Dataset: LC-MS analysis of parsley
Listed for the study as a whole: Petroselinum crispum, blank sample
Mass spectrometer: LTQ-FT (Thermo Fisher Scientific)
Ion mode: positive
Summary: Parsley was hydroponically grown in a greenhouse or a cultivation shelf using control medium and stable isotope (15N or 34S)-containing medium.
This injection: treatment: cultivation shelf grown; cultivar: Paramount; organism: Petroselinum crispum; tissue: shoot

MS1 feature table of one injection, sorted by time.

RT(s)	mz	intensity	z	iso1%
950	455.153	5.8e4	-	-
950	340.611	2.0e4	-	-
950	532.229	1.5e4	2	53
952	436.170	3.7e4	2	30
952	441.155	2.9e4	1	18
952	548.189	1.7e4	2	47
952	444.147	1.5e4	2	40
955	428.182	1.6e4	-	-
962	445.159	3.1e4	-	-
964	511.167	7.3e4	-	-
964	291.084	2.3e4	-	-
964	511.669	2.1e4	-	-
967	470.109	3.2e4	-	-
967	604.130	2.0e4	-	-
974	407.120	5.1e4	1	4
981	254.160	1.5e4	1	11
991	397.042	7.8e4	-	-
991	501.103	3.1e4	-	-
994	530.056	2.5e4	-	-
999	531.064	5.7e4	1	14
1002	322.969	1.7e4	-	-
1025	308.091	2.5e4	-	-
1084	428.125	1.7e4	-	-
1119	522.217	8.5e4	1	21
1122	358.170	6.6e4	1	10
1141	470.223	8.1e4	1	17
1147	719.236	3.8e4	1	21
1165	324.207	1.5e4	-	-
1170	386.202	1.6e4	1	13
1200	337.089	1.6e4	1	9
1200	324.207	1.5e4	-	-
1212	348.070	1.3e5	1	7
1212	607.208	5.2e4	1	22
1212	650.207	3.7e4	1	16
1212	621.187	3.3e4	1	19
1214	604.201	1.1e5	1	16
1214	512.118	2.7e4	-	-
1214	332.562	2.2e4	2	25
1214	500.118	2.2e4	-	-
1214	638.214	1.7e4	1	30
1214	573.038	1.5e4	-	-
1216	631.007	4.7e4	-	-
1218	437.972	9.2e4	-	-
1218	438.980	7.6e4	1	9
1218	409.019	4.5e4	1	10
1218	314.144	4.2e4	1	6
1218	335.074	2.7e4	1	10
1218	543.064	2.4e4	1	11
1218	210.061	2.4e4	-	-
1218	477.218	1.6e4	-	-
1218	485.059	1.5e4	-	-
1218	324.129	1.5e4	-	-
1218	230.990	1.5e4	-	-
1221	647.074	7.3e4	1	15
1223	778.109	2.3e4	1	58
1225	455.048	3.9e4	1	10
1225	571.127	3.3e4	1	14
1225	587.091	2.5e4	1	14
1225	663.143	2.1e4	1	20
1228	522.218	3.1e4	1	17
1233	477.218	4.2e4	1	11
1233	370.207	3.1e4	1	12
1233	256.139	2.1e4	1	6
1233	277.069	1.9e4	-	-
1233	447.207	1.7e4	1	14
1236	617.205	1.8e4	1	16
1244	472.239	1.1e5	1	16
1244	307.083	2.5e4	2	52
1246	386.202	3.9e4	1	12
1252	307.083	6.5e4	2	20
1252	477.152	4.6e4	1	6
1252	613.159	4.0e4	1	12
1252	647.220	1.5e4	2	52
1260	226.129	1.6e4	-	-
1265	247.058	5.5e4	-	-
1268	532.174	2.5e4	2	40
1268	209.102	1.7e4	-	-
1271	423.091	8.0e4	1	9
1271	742.299	3.9e4	1	19
1271	340.197	2.4e4	1	12
1271	593.230	2.3e4	1	17
1271	763.228	2.1e4	1	24
1273	443.653	1.1e5	-	-
1273	441.155	1.0e5	-	-
1273	533.726	4.6e4	-	-
1273	340.611	2.6e4	-	-
1276	436.171	9.9e4	1	7
1276	443.160	3.7e4	1	10
1278	439.179	1.3e5	1	11
1278	338.145	3.0e4	1	12
1278	444.147	2.1e4	2	40
1278	532.230	1.5e4	2	43
1280	533.223	1.3e5	1	10
1280	340.109	1.2e5	1	3
1280	325.113	9.1e4	1	8
1280	286.150	5.9e4	1	6
1280	231.084	1.8e4	1	7
1280	669.257	1.7e4	1	23
1282	540.218	8.5e4	2	34
1282	455.153	7.9e4	1	11
1282	209.102	6.8e4	1	5
1282	547.207	6.2e4	-	-
1282	678.204	4.3e4	-	-
1282	254.160	3.7e4	1	8
1282	649.251	2.6e4	1	20
1285	461.162	6.1e4	1	12
1285	436.673	3.2e4	-	-
1285	332.123	1.6e4	-	-
1292	409.111	1.7e4	-	-
1294	614.225	2.7e4	1	16
1294	509.674	2.2e4	-	-
1294	573.198	2.1e4	1	25
1294	502.192	1.6e4	2	41
1294	363.126	1.6e4	1	13
1296	602.151	4.5e4	1	14
1296	471.113	2.1e4	-	-
1299	576.199	2.7e4	2	39
1299	517.122	1.6e4	1	15
1301	406.131	3.0e4	-	-
1329	324.207	1.6e4	-	-
1349	566.149	1.6e4	1	18
1349	324.207	1.6e4	-	-
1363	386.202	5.4e4	1	11
1369	719.236	1.2e5	1	26
1377	698.307	1.2e5	1	27
1377	359.174	3.7e4	1	10
1377	703.263	3.4e4	1	21
1377	513.091	2.7e4	1	12
1377	734.193	2.4e4	-	-
1377	538.173	2.4e4	2	36
1377	394.056	1.7e4	1	30
1383	390.140	2.3e4	1	12
1388	388.181	1.3e5	1	11
1388	409.111	7.1e4	1	10
1388	728.318	4.4e4	1	18
1388	502.250	3.1e4	-	-
1388	749.248	2.2e4	1	19
1391	623.276	2.4e4	1	18
1396	385.171	3.6e4	1	10
1396	253.128	2.3e4	1	7
1396	270.155	2.2e4	1	8
1396	610.292	2.1e4	1	15
1399	505.249	1.3e5	1	20
1399	631.222	2.8e4	1	15
1399	646.177	2.1e4	1	18
1399	291.084	1.8e4	1	9
1399	615.248	1.7e4	1	18
1401	384.223	1.0e5	1	14
1407	464.177	1.6e4	1	16
1409	382.207	5.8e4	1	11
1423	623.276	5.7e4	1	18
1423	728.318	2.5e4	1	18
1423	749.248	1.5e4	1	27
1425	409.111	1.2e5	1	11
1425	758.329	8.2e4	1	28
1425	779.258	5.7e4	1	23
1425	794.214	3.3e4	1	25
1425	416.213	2.9e4	1	10
1425	763.284	2.1e4	1	18
1437	420.186	8.0e4	1	15
1439	182.081	1.5e4	-	-
1442	522.218	8.3e4	1	18
1459	439.121	2.4e4	1	11
1462	268.104	1.5e4	1	13
1470	472.238	7.6e4	1	17
1476	309.167	2.4e4	1	10
1478	358.207	1.5e4	-	-
1481	324.207	1.5e4	1	20
1484	649.219	6.1e4	1	19
1484	666.246	1.9e4	-	-
1487	409.112	2.3e4	1	8
1490	388.182	4.5e4	1	8
1490	728.321	1.8e4	-	-
1492	503.199	2.6e4	1	14
1494	1074.336	7.5e4	1	26
1494	515.283	7.4e4	1	11
1494	700.258	5.8e4	1	17
1494	368.105	4.7e4	1	3
1494	530.189	1.9e4	2	32
1494	707.741	1.5e4	-	-
1497	1048.383	1.2e5	2	67
1497	605.231	1.2e5	1	13
1497	295.103	1.2e5	1	7
1497	877.812	6.8e4	-	-
1497	506.225	5.6e4	1	14
1497	737.275	5.2e4	1	22
1497	427.146	5.2e4	1	10
1497	622.258	4.8e4	-	-
1497	341.145	3.5e4	1	9
1497	1045.382	2.9e4	1	36
1497	259.082	2.6e4	-	-
1497	1047.882	2.5e4	-	-
1497	549.241	2.3e4	1	11
1497	385.172	2.3e4	1	11
1497	870.328	2.1e4	2	77
1497	700.760	2.1e4	2	47
1497	830.355	1.9e4	1	26
1497	511.145	1.9e4	-	-
1497	962.399	1.7e4	-	-
1499	705.243	5.1e4	1	20
